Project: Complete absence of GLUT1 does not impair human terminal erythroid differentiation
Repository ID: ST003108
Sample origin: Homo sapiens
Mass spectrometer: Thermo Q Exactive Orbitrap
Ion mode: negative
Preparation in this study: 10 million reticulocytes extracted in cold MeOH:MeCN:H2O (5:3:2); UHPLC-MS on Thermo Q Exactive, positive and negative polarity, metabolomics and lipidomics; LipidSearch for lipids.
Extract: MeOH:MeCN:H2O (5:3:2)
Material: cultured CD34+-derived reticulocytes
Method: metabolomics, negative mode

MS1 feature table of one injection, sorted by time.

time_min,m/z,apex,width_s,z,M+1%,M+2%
1.56,132.981,1.0e4,30,-,-,-
1.57,137.891,5.5e3,23,-,-,-
1.57,85.003,2.1e3,6,-,-,-
1.57,206.980,1.9e3,3,-,-,-
1.57,130.956,1.5e3,6,-,-,-
1.57,684.174,1.4e3,5,-,-,-
1.57,138.055,1.2e3,3,-,-,-
1.58,118.925,4.6e3,8,-,-,-
1.58,284.268,2.0e3,11,-,-,-
1.58,224.895,1.7e3,7,-,-,-
1.58,212.978,1.3e3,5,-,-,-
1.59,117.003,7.8e3,30,-,-,-
1.59,210.921,3.3e3,8,-,-,-
1.59,181.009,2.8e3,14,-,-,-
1.59,244.963,2.4e3,8,-,-,-
1.59,184.949,1.8e3,5,-,-,-
1.59,190.887,1.6e3,5,-,-,-
1.59,241.181,1.4e3,3,-,-,-
1.59,241.062,1.2e3,4,-,-,-
1.59,136.890,4.9e4,23,-,-,-
1.59,146.960,4.0e4,35,1,3,-
1.59,160.976,3.5e4,44,1,4,-
1.59,115.919,2.4e4,4,-,-,-
1.59,144.998,2.3e4,29,-,-,-
1.59,135.893,1.9e4,17,-,-,-
1.59,118.965,1.4e4,33,-,-,-
1.59,159.014,1.1e4,29,-,-,-
1.59,176.983,7.6e3,41,-,-,-
1.59,74.992,4.7e3,7,-,-,-
1.59,121.943,4.5e3,7,-,-,-
1.59,196.905,3.3e3,8,-,-,-
1.59,210.958,3.0e3,27,-,-,-
1.59,108.900,2.7e3,7,-,-,-
1.59,235.973,2.4e3,10,-,-,-
1.59,212.849,2.4e3,7,-,-,-
1.59,180.859,2.3e3,18,-,-,-
1.59,174.860,2.2e3,7,-,-,-
1.59,261.025,2.1e3,13,-,-,-
1.59,138.889,2.1e3,10,-,-,-
1.59,96.921,2.0e3,11,-,-,-
1.59,305.197,2.0e3,5,-,-,-
1.59,144.073,2.0e3,10,-,-,-
1.59,186.063,1.9e3,14,-,-,-
1.59,113.034,1.9e3,8,-,-,-
1.59,200.969,1.6e3,7,-,-,-
1.59,284.990,1.5e3,6,-,-,-
1.59,154.883,1.5e3,11,-,-,-
1.59,225.186,1.4e3,3,-,-,-
1.60,84.989,3.2e4,27,-,-,-
1.60,115.075,1.9e4,10,1,9,-
1.60,132.980,9.9e3,5,-,-,-
1.60,102.987,7.0e3,19,-,-,-
1.60,305.079,2.6e3,8,-,-,-
1.60,231.021,1.9e3,8,-,-,-
1.60,312.893,1.7e3,6,-,-,-
1.60,126.904,1.5e3,9,-,-,-
1.60,166.983,1.5e3,9,-,-,-
1.60,212.916,1.5e3,4,-,-,-
1.61,192.964,3.8e3,22,-,-,-
1.61,141.070,2.3e3,4,-,-,-
1.61,108.936,2.0e3,19,-,-,-
1.61,319.094,1.7e3,3,-,-,-
1.62,68.994,4.3e3,11,-,-,-
1.62,302.864,2.4e3,12,-,-,-
1.62,164.962,2.0e3,10,-,-,-
1.62,224.973,1.8e3,16,-,-,-
1.62,116.070,1.7e3,3,-,-,-
1.62,346.056,1.5e3,7,-,-,-
1.63,145.999,4.0e3,13,-,-,-
1.63,181.071,3.6e3,9,-,-,-
1.63,232.997,2.5e3,4,-,-,-
1.63,130.050,2.2e3,6,-,-,-
1.63,178.965,2.0e3,7,-,-,-
1.63,160.015,1.9e3,5,-,-,-
1.63,104.984,1.7e3,4,-,-,-
1.63,200.173,1.6e3,6,-,-,-
1.63,86.992,1.5e3,5,-,-,-
1.63,274.917,1.3e3,4,-,-,-
1.63,163.003,1.3e3,4,-,-,-
1.63,239.871,1.3e3,4,-,-,-
1.64,118.925,5.2e3,7,-,-,-
1.64,91.920,2.0e3,7,-,-,-
1.64,135.920,1.9e3,4,-,-,-
1.64,126.055,1.4e3,11,-,-,-
1.64,106.927,5.6e3,18,-,-,-
1.64,236.971,5.5e3,13,-,-,-
1.64,241.217,3.4e3,15,-,-,-
1.64,162.939,2.1e3,6,-,-,-
1.64,223.977,1.9e3,3,-,-,-
1.64,159.047,1.6e3,3,-,-,-
1.64,208.097,1.5e3,2,-,-,-
1.64,377.004,1.4e3,5,-,-,-
1.64,178.858,1.4e3,5,-,-,-
1.64,209.961,1.3e3,7,-,-,-
1.65,202.987,5.7e4,27,-,-,-
1.65,187.009,5.0e4,23,-,-,-
1.65,144.998,2.4e4,10,-,-,-
1.65,217.002,2.3e4,17,-,-,-
1.65,201.025,2.2e4,29,-,-,-
1.65,234.975,1.5e4,18,-,-,-
1.65,220.960,9.1e3,22,-,-,-
1.65,176.949,6.4e3,15,-,-,-
1.65,132.922,5.4e3,7,-,-,-
1.65,176.969,4.9e3,13,-,-,-
1.65,152.885,3.9e3,13,-,-,-
1.65,121.914,2.5e3,11,-,-,-
1.65,194.981,2.4e3,28,-,-,-
1.65,108.044,2.1e3,21,-,-,-
1.65,198.970,2.1e3,10,-,-,-
1.65,111.044,2.1e3,6,-,-,-
1.65,172.022,2.1e3,4,-,-,-
1.65,176.959,2.0e3,5,-,-,-
1.65,218.982,1.9e3,2,-,-,-
1.65,216.054,1.9e3,16,-,-,-
1.65,115.050,1.9e3,10,-,-,-
1.65,150.909,1.7e3,9,-,-,-
1.65,97.039,1.5e3,4,-,-,-
1.65,160.981,1.4e3,4,-,-,-
1.66,180.965,3.6e3,19,-,-,-
1.66,148.938,2.3e3,6,-,-,-
1.66,205.961,1.8e3,8,-,-,-
1.66,248.960,1.8e3,3,-,-,-
1.66,286.937,1.4e3,4,-,-,-
1.66,316.968,1.4e3,3,-,-,-
1.66,640.128,1.3e3,8,-,-,-
1.67,204.123,1.5e4,2,-,-,-
1.67,132.867,4.0e3,5,-,-,-
1.67,125.023,1.9e3,8,-,-,-
1.67,144.065,1.9e3,3,-,-,-
1.67,123.055,1.8e3,5,-,-,-
1.68,381.107,1.2e4,2,-,-,-
1.69,145.086,2.1e4,3,-,-,-
1.69,217.108,1.2e4,3,-,-,-
1.69,271.070,1.2e4,2,-,-,-
1.69,167.070,1.2e4,3,-,-,-
1.69,199.097,1.1e4,6,-,-,-
1.69,165.018,8.9e3,4,-,-,-
1.69,132.980,7.3e3,7,-,-,-
1.69,273.134,5.2e3,5,-,-,-
1.69,259.119,4.4e3,4,-,-,-
1.69,112.003,2.1e3,5,-,-,-
1.70,238.072,6.2e4,2,-,-,-
1.70,157.086,5.7e4,17,1,10,-
1.70,215.128,3.6e4,3,-,-,-
1.70,518.218,1.5e4,2,-,-,-
1.70,243.123,1.5e4,3,-,-,-
1.70,189.112,1.4e4,3,-,-,-
1.70,227.092,1.1e4,2,-,-,-
1.70,287.150,8.5e3,5,-,-,-
1.70,181.086,6.1e3,6,-,-,-
1.70,229.108,5.5e3,5,-,-,-
1.70,190.948,5.2e3,3,-,-,-
1.70,197.081,5.1e3,3,-,-,-
1.70,129.018,2.8e3,10,-,-,-
1.70,306.077,6.3e4,3,1,13,-
1.70,231.123,4.3e4,2,-,-,-
1.70,183.102,2.5e4,4,-,-,-
1.70,255.114,1.5e4,2,-,-,-
1.70,229.134,1.2e4,3,-,-,-
1.70,225.113,1.1e4,4,-,-,-
1.70,241.108,8.9e3,4,-,-,-
1.70,328.058,8.1e3,4,-,-,-
1.70,114.987,7.8e3,15,-,-,-
1.70,165.091,4.6e3,3,-,-,-
1.70,271.119,3.0e3,4,-,-,-
1.71,167.019,6.4e4,3,-,-,-
1.71,167.107,6.0e4,2,-,-,-
1.71,183.004,4.8e4,2,-,-,-
1.71,333.091,4.6e4,2,-,-,-
1.71,214.144,4.3e4,2,-,-,-
1.71,159.102,3.1e4,4,-,-,-
1.71,188.009,2.0e4,2,-,-,-
1.71,213.113,1.5e4,4,-,-,-
1.71,166.050,1.4e4,4,-,-,-
1.71,146.922,1.3e4,15,-,-,-
1.71,179.070,1.2e4,3,-,-,-
1.71,296.045,1.1e4,2,-,-,-
1.71,237.113,8.7e3,2,-,-,-
1.71,238.912,7.9e3,7,-,-,-
1.71,329.115,7.7e3,3,-,-,-
1.71,285.171,7.2e3,7,-,-,-
1.71,271.155,6.9e3,6,-,-,-
1.71,165.055,6.9e3,5,-,-,-
1.71,138.055,5.2e3,7,-,-,-
1.71,139.112,4.6e3,4,-,-,-
1.71,203.128,4.3e3,4,-,-,-
1.71,110.023,3.4e3,10,-,-,-
1.71,161.935,3.1e3,4,-,-,-
1.71,162.954,2.9e3,9,-,-,-
1.71,109.028,2.7e3,6,-,-,-
1.71,141.054,2.3e3,5,-,-,-
1.72,229.144,3.4e4,3,-,-,-
1.72,211.097,3.0e4,3,-,-,-
1.72,191.107,2.9e4,3,-,-,-
1.72,193.099,2.4e4,2,-,-,-
1.72,174.991,1.7e4,37,-,-,-
1.72,187.097,1.6e4,6,-,-,-
1.72,127.111,1.4e4,3,-,-,-
1.72,233.121,1.3e4,2,-,-,-
1.72,206.944,1.2e4,17,-,-,-
1.72,301.166,1.1e4,3,-,-,-
1.72,168.102,1.0e4,2,-,-,-
1.72,255.123,8.0e3,5,-,-,-
1.72,226.965,6.8e3,7,-,-,-
1.72,283.155,6.4e3,6,-,-,-
1.72,148.918,6.1e3,14,-,-,-
1.72,205.086,5.4e3,2,-,-,-
1.72,281.139,5.3e3,5,-,-,-
1.72,194.923,5.2e3,8,-,-,-
1.72,99.007,4.4e3,6,-,-,-
1.72,299.150,4.3e3,3,-,-,-
1.72,285.134,4.3e3,3,-,-,-
1.72,150.988,3.9e3,6,-,-,-
1.72,142.924,3.7e3,4,-,-,-
1.72,151.075,3.2e3,3,-,-,-
1.72,345.109,3.1e3,3,-,-,-
1.72,179.107,2.7e3,3,-,-,-
1.73,115.919,5.0e4,24,-,-,-
1.73,146.960,4.4e4,6,-,-,-
1.73,149.060,4.3e4,2,-,-,-
1.73,225.007,3.9e4,4,-,-,-
1.73,227.128,3.7e4,3,-,-,-
1.73,130.982,3.6e4,14,1,15,-
1.73,239.129,2.0e4,3,-,-,-
1.73,309.171,1.3e4,4,-,-,-
1.73,127.075,1.2e4,4,-,-,-
1.73,269.139,1.2e4,5,-,-,-
1.73,101.059,1.1e4,17,-,-,-
1.73,222.976,9.7e3,33,-,-,-
1.73,162.933,8.6e3,17,-,-,-
1.73,240.981,7.6e3,15,-,-,-
1.73,144.922,7.5e3,19,-,-,-
1.73,195.102,6.9e3,4,-,-,-
1.73,129.003,6.6e3,13,-,-,-
1.73,223.097,6.5e3,4,-,-,-
1.73,89.924,5.4e3,15,-,-,-
1.73,242.943,4.5e3,9,-,-,-
1.73,222.955,3.7e3,11,-,-,-
1.73,205.961,3.5e3,5,-,-,-
1.73,311.150,2.9e3,2,-,-,-
1.73,152.034,2.9e3,4,-,-,-
1.74,187.133,4.6e4,4,1,10,-
1.74,228.160,4.0e4,2,-,-,-
1.74,253.144,2.6e4,5,-,-,-
1.74,160.938,2.1e4,27,-,-,-
1.74,224.092,1.9e4,2,-,-,-
1.74,247.137,1.7e4,2,-,-,-
1.74,315.181,1.7e4,2,-,-,-
1.74,314.123,1.6e4,5,-,-,-
1.74,76.968,1.5e4,3,-,-,-
1.74,90.932,1.5e4,9,-,-,-
1.74,335.101,1.3e4,3,-,-,-
1.74,195.138,1.2e4,2,-,-,-
1.74,325.166,9.0e3,6,-,-,-
1.74,164.926,9.0e3,8,-,-,-
1.74,141.127,7.6e3,3,-,-,-
1.74,209.118,7.3e3,7,-,-,-
1.74,156.920,5.9e3,12,-,-,-
1.74,162.964,5.6e3,8,-,-,-
1.74,156.998,4.7e3,5,-,-,-
1.75,243.160,5.4e4,2,-,-,-
1.75,226.994,3.0e4,2,-,-,-
1.75,197.118,1.8e4,5,-,-,-
1.75,225.149,1.6e4,7,-,-,-
1.75,208.960,1.2e4,15,-,-,-
1.75,256.959,6.9e3,9,-,-,-
1.75,208.939,6.0e3,15,-,-,-
1.75,148.949,5.6e3,12,-,-,-
1.75,136.931,4.0e3,15,-,-,-
1.76,241.144,5.8e4,3,1,11,-
1.76,248.080,4.5e4,2,-,-,-
1.76,414.213,4.1e4,2,-,-,-
1.76,227.989,4.0e4,2,-,-,-
1.76,497.167,1.9e4,2,-,-,-
1.76,175.079,1.7e4,6,-,-,-
1.76,162.967,1.5e4,18,-,-,-
1.76,157.068,1.2e4,5,-,-,-
1.76,192.928,1.1e4,13,-,-,-
1.76,103.039,1.1e4,16,-,-,-
1.76,259.155,1.1e4,5,-,-,-
1.76,257.139,1.0e4,6,-,-,-
1.76,152.977,9.4e3,11,-,-,-
1.76,155.143,9.3e3,3,-,-,-
1.76,178.942,9.3e3,16,-,-,-
1.76,255.160,9.0e3,7,-,-,-
1.76,223.134,8.9e3,4,-,-,-
1.76,197.154,8.7e3,3,-,-,-
1.76,297.170,8.5e3,6,-,-,-
1.76,163.951,8.0e3,12,-,-,-
1.76,138.909,7.5e3,9,-,-,-
1.76,206.897,7.1e3,10,-,-,-
1.76,73.028,6.6e3,14,-,-,-
1.76,253.106,6.5e3,5,-,-,-
1.76,161.063,6.4e3,3,-,-,-
1.76,265.143,6.1e3,3,-,-,-
1.76,129.016,5.8e3,13,-,-,-
1.76,189.974,5.8e3,17,-,-,-
1.76,209.080,5.4e3,4,-,-,-
1.76,87.018,5.3e3,7,-,-,-
1.76,183.138,5.1e3,3,-,-,-
1.76,177.967,4.9e3,15,-,-,-
1.76,299.186,4.6e3,3,-,-,-
1.76,123.979,4.4e3,5,-,-,-
1.76,164.962,4.3e3,2,-,-,-
1.76,207.942,3.7e3,8,-,-,-
1.76,204.970,3.7e3,4,-,-,-
1.76,189.983,3.6e3,5,-,-,-
1.76,201.112,5.3e4,2,-,-,-
1.76,267.123,2.2e4,2,-,-,-
1.76,211.133,1.9e4,6,-,-,-
1.76,237.150,1.6e4,3,-,-,-
1.76,279.160,1.1e4,8,-,-,-
1.76,261.153,1.0e4,3,-,-,-
1.76,246.981,6.9e3,3,-,-,-
1.76,177.094,6.6e3,4,-,-,-
1.76,148.979,6.6e3,9,-,-,-
1.76,323.030,6.4e3,6,-,-,-
1.76,295.155,6.2e3,3,-,-,-
1.76,149.936,5.6e3,12,-,-,-
1.76,191.945,4.5e3,8,-,-,-
1.76,175.968,3.7e3,8,-,-,-
1.77,201.149,2.5e4,3,-,-,-
1.77,163.075,1.6e4,3,-,-,-
1.77,342.998,6.6e3,5,-,-,-
1.77,248.960,6.3e3,10,-,-,-
1.77,108.044,6.2e3,5,-,-,-
1.77,389.056,5.6e3,3,-,-,-
1.77,168.029,5.2e3,2,-,-,-
1.77,222.871,3.8e3,4,-,-,-
1.77,304.964,3.8e3,2,-,-,-
1.78,199.133,6.3e4,5,1,14,-
1.78,307.053,3.0e4,7,1,19,18
1.78,209.154,1.5e4,3,-,-,-
1.78,117.054,1.1e4,14,-,-,-
1.78,375.052,9.2e3,6,-,-,-
1.78,311.186,9.1e3,3,-,-,-
1.78,251.128,8.2e3,5,-,-,-
1.78,152.938,5.4e3,6,-,-,-
1.78,169.159,5.4e3,2,-,-,-
1.78,197.042,3.8e3,4,-,-,-
1.79,300.043,4.9e4,5,1,11,-
1.79,367.032,4.0e4,5,1,17,-
1.79,301.041,3.8e4,5,-,-,-
1.79,353.032,3.4e4,4,1,17,48
1.79,261.059,2.6e4,6,-,-,-
1.79,249.153,2.2e4,2,-,-,-
1.79,104.952,1.9e4,11,-,-,-
1.79,131.070,1.8e4,15,-,-,-
1.79,90.026,1.7e4,15,-,-,-
1.79,93.000,1.5e4,13,-,-,-
1.79,154.946,1.2e4,12,-,-,-
1.79,195.044,1.1e4,19,-,-,-
1.79,275.169,1.0e4,5,-,-,-
1.79,375.040,9.8e3,6,-,-,-
1.79,363.060,9.2e3,3,-,-,-
1.79,357.003,9.0e3,5,-,-,-
1.79,257.175,7.4e3,6,-,-,-
1.79,297.134,7.3e3,2,-,-,-
1.79,145.031,6.2e3,15,-,-,-
1.79,343.062,6.0e3,3,-,-,-
1.79,101.979,5.7e3,11,-,-,-
1.79,150.055,5.0e3,7,-,-,-
1.79,82.039,4.7e3,7,-,-,-
1.80,377.022,2.1e4,5,1,23,-
1.80,381.047,2.0e4,5,1,23,-
1.80,177.091,1.6e4,2,-,-,-
1.80,163.078,1.4e4,5,-,-,-
1.80,164.034,1.1e4,3,-,-,-
1.80,359.066,1.1e4,8,-,-,-
1.80,389.068,1.0e4,6,-,-,-
1.80,380.051,7.9e3,5,-,-,-
1.80,324.055,7.5e3,6,-,-,-
1.80,321.068,7.3e3,6,-,-,-
1.80,321.026,7.3e3,5,-,-,-
1.80,289.184,7.0e3,3,-,-,-
1.80,435.019,6.8e3,4,-,-,-
1.80,342.000,5.7e3,6,-,-,-
1.80,171.065,4.6e3,13,-,-,-
1.80,159.029,4.0e3,16,-,-,-
1.81,94.979,7.0e4,48,-,-,-
1.81,447.134,3.2e4,2,-,-,-
1.81,267.073,2.8e4,6,-,-,-
1.81,141.091,1.9e4,5,-,-,-
1.81,359.011,1.2e4,6,-,-,-
1.81,215.165,1.1e4,3,-,-,-
1.81,503.108,8.6e3,5,-,-,-
1.81,595.100,7.7e3,12,-,-,-
1.81,323.039,7.0e3,6,-,-,-
1.81,639.128,6.1e3,10,-,-,-
1.81,389.014,5.6e3,5,-,-,-
1.81,96.975,5.5e3,5,-,-,-
1.81,97.064,5.3e3,5,-,-,-
1.81,229.180,5.2e3,3,-,-,-
1.81,72.992,4.7e3,8,-,-,-
1.81,397.034,4.3e3,3,-,-,-
1.81,376.226,4.2e3,2,-,-,-
1.82,339.003,5.1e4,6,1,31,29
1.82,146.023,4.2e4,9,-,-,-
1.82,135.044,4.0e4,3,-,-,-
1.82,321.081,3.8e4,7,-,-,-
